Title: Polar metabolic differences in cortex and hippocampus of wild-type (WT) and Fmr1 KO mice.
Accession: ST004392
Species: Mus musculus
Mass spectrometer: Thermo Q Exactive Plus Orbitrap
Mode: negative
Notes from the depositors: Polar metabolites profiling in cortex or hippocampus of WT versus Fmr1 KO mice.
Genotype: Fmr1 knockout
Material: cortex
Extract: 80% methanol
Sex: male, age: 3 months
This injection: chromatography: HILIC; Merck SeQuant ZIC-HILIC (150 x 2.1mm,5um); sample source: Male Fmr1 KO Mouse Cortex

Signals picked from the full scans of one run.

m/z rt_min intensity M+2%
133.040 3.67 3.9e4 -
119.060 3.67 3.5e4 -
94.028 3.67 3.4e4 -
165.077 3.67 3.2e4 -
165.055 3.67 3.0e4 -
133.991 3.69 1.1e5 -
263.044 3.69 7.1e4 -
232.119 3.69 6.0e4 -
255.228 3.69 3.8e4 -
722.688 3.69 3.0e4 -
173.117 3.69 2.9e4 -
121.028 3.72 2.5e5 -
180.033 3.72 4.5e4 -
227.067 3.74 2.4e5 -
91.029 3.74 7.9e4 -
708.012 3.74 3.3e4 -
213.143 3.74 3.1e4 -
93.044 3.74 2.9e4 -
237.091 3.76 3.0e4 -
255.089 3.79 7.6e4 -
143.107 3.81 2.3e5 -
91.029 3.81 1.8e5 -
134.035 3.81 1.7e5 -
128.034 3.81 1.7e5 -
130.040 3.81 1.4e5 -
131.035 3.81 1.3e5 -
147.067 3.81 9.3e4 -
186.078 3.81 9.1e4 -
122.035 3.81 8.2e4 -
198.078 3.81 6.5e4 -
189.077 3.81 6.3e4 -
149.046 3.81 5.3e4 -
210.078 3.81 4.6e4 -
103.058 3.81 4.2e4 -
134.071 3.81 3.1e4 -
126.030 3.81 3.1e4 -
200.094 3.81 3.0e4 -
284.125 3.81 2.9e4 -
494.165 3.82 5.8e4 -
133.991 3.86 1.7e5 -
134.040 3.86 1.2e5 -
251.104 3.86 7.7e4 -
436.195 3.86 3.6e4 -
919.990 3.86 3.0e4 -
131.035 3.88 1.4e5 -
177.022 3.88 7.9e4 -
112.022 3.88 6.6e4 -
192.085 3.88 3.9e4 -
134.029 3.88 3.6e4 -
213.143 3.88 3.3e4 -
707.678 3.88 3.2e4 -
188.111 3.88 3.0e4 -
103.039 3.93 1.4e5 -
348.157 3.93 9.8e4 -
292.130 3.93 7.8e4 -
134.096 3.93 5.5e4 -
526.018 3.93 3.8e4 -
328.064 3.94 7.2e4 -
447.044 3.94 5.5e4 -
189.131 3.96 5.5e4 -
129.091 3.98 1.5e5 -
134.035 3.98 6.8e4 -
133.996 3.98 6.6e4 -
302.066 4.00 2.5e5 -
121.028 4.00 2.4e5 -
91.029 4.00 1.1e5 -
134.030 4.00 9.0e4 -
204.066 4.00 7.6e4 -
238.108 4.00 6.1e4 -
134.060 4.00 5.8e4 -
193.036 4.00 5.0e4 -
449.042 4.00 4.3e4 -
90.008 4.03 3.5e5 -
172.957 4.03 2.2e5 -
329.085 4.03 2.2e5 -
154.946 4.03 1.8e5 -
110.999 4.03 8.4e4 -
364.107 4.03 6.3e4 -
131.035 4.03 5.7e4 -
404.034 4.03 4.8e4 -
151.050 4.03 3.6e4 -
136.990 4.03 3.6e4 -
101.944 4.03 3.5e4 -
310.097 4.03 3.4e4 -
625.040 4.03 3.3e4 -
215.103 4.05 7.3e4 -
156.028 4.05 6.4e4 -
220.064 4.05 3.7e4 -
477.178 4.06 9.7e4 -
267.093 4.06 8.4e4 -
454.206 4.06 4.8e4 -
459.131 4.06 4.3e4 -
88.039 4.08 3.5e5 -
134.051 4.08 3.3e5 -
212.002 4.08 2.8e5 -
448.041 4.08 2.1e5 -
134.096 4.08 8.9e4 -
805.717 4.08 4.0e4 -
194.029 4.08 3.5e4 -
304.063 4.08 8.6e4 -
